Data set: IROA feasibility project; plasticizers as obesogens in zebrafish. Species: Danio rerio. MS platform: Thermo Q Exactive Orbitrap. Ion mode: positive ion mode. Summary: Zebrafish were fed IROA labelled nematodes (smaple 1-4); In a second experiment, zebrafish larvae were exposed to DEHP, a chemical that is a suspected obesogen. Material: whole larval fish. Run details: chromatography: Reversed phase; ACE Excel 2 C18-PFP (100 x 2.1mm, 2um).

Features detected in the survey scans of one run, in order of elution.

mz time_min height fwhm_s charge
79.022 1.97 5.6e4 19 -
118.026 2.01 7.3e4 3 -
117.055 2.07 6.1e4 4 -
244.129 2.17 1.0e5 4 -
112.050 2.18 2.5e5 4 -
196.047 2.18 6.7e4 3 -
367.159 2.18 5.5e4 2 -
228.097 2.19 6.6e4 4 1
250.080 2.20 1.4e5 4 1
133.099 2.21 1.6e5 3 -
216.054 2.21 5.0e4 3 -
154.083 2.21 3.1e5 3 1
224.110 2.22 7.9e4 4 1
104.034 2.22 4.8e4 7 -
232.128 2.23 1.5e5 4 -
131.033 2.23 1.4e5 3 -
108.513 2.23 5.3e4 3 -
101.023 2.23 1.9e5 4 1
110.519 2.23 1.8e5 4 -
117.518 2.23 8.1e4 4 -
123.047 2.23 6.7e4 3 -
119.524 2.24 2.8e5 3 -
122.027 2.24 1.9e5 3 -
145.029 2.24 1.5e5 4 -
179.004 2.24 6.5e4 3 -
110.528 2.28 4.7e4 3 -
198.076 2.29 3.7e5 4 1
182.067 2.29 4.9e4 3 -
299.100 2.41 8.9e4 4 1
90.977 2.43 9.0e4 47 -
332.075 2.45 5.4e4 4 -
91.524 2.49 6.0e4 75 -
132.065 2.49 5.6e4 2 -
140.152 2.49 1.5e5 4 -
95.153 2.49 1.1e5 3 -
164.147 2.49 1.0e5 3 -
274.103 2.50 1.2e5 5 -
129.979 2.50 7.5e4 348 -
102.518 2.50 5.4e4 67 -
143.162 2.50 7.6e4 4 -
246.043 2.51 1.1e5 4 1
144.168 2.51 9.7e4 4 -
81.014 2.51 8.6e4 32 -
260.574 2.51 5.8e4 4 -
89.035 2.51 1.5e5 296 -
138.986 2.51 1.1e5 279 -
79.520 2.51 1.0e5 18 -
90.110 2.51 5.8e4 4 -
260.072 2.52 2.0e5 5 -
144.992 2.52 1.0e5 331 -
216.054 2.52 7.8e4 4 -
160.104 2.52 2.9e5 3 -
348.068 2.52 7.6e4 4 -
176.065 2.52 4.7e4 3 -
139.964 2.52 1.7e5 309 -
110.009 2.53 2.1e5 262 1
139.119 2.53 1.3e5 4 -
145.954 2.53 4.9e4 262 -
133.099 2.53 2.3e5 4 -
126.990 2.53 1.2e5 274 -
79.520 2.54 1.0e5 2 -
76.039 2.54 5.1e4 124 -
127.989 2.54 5.7e4 294 -
143.959 2.55 1.0e5 310 -
79.520 2.55 1.2e5 28 -
169.976 2.55 7.9e4 152 -
141.978 2.56 1.2e5 275 -
82.537 2.56 7.0e4 20 -
166.073 2.58 8.8e4 4 -
88.076 2.60 9.2e4 21 -
247.128 2.68 4.9e4 4 -
175.107 2.72 6.6e4 5 -
267.058 2.74 3.5e5 4 1
329.029 2.74 7.6e4 4 1
133.049 2.74 7.5e4 4 -
162.528 2.74 5.8e4 4 2
183.042 2.75 1.1e5 5 2
81.014 2.75 5.3e4 3 -
142.123 2.76 7.8e4 6 1
81.014 2.81 5.2e4 28 -
121.040 2.89 1.9e5 5 -
159.113 2.99 5.1e4 7 -
160.133 3.02 2.9e5 6 1
126.028 3.03 4.9e4 36 -
198.062 3.09 5.6e4 5 -
181.060 3.09 5.7e4 5 -
180.051 3.10 5.4e4 4 -
201.039 3.11 9.6e4 4 -
90.977 3.12 9.3e4 8 -
153.052 3.14 1.0e5 6 -
113.060 3.14 8.4e4 8 -
240.109 3.15 1.5e5 4 1
181.035 3.15 5.2e4 4 -
239.101 3.16 3.2e5 5 -
238.092 3.16 3.1e5 5 -
164.056 3.16 7.6e4 5 -
165.064 3.17 9.0e4 4 -
260.075 3.17 4.8e4 5 -
209.015 3.20 1.1e5 5 2
344.057 3.21 2.7e5 5 1
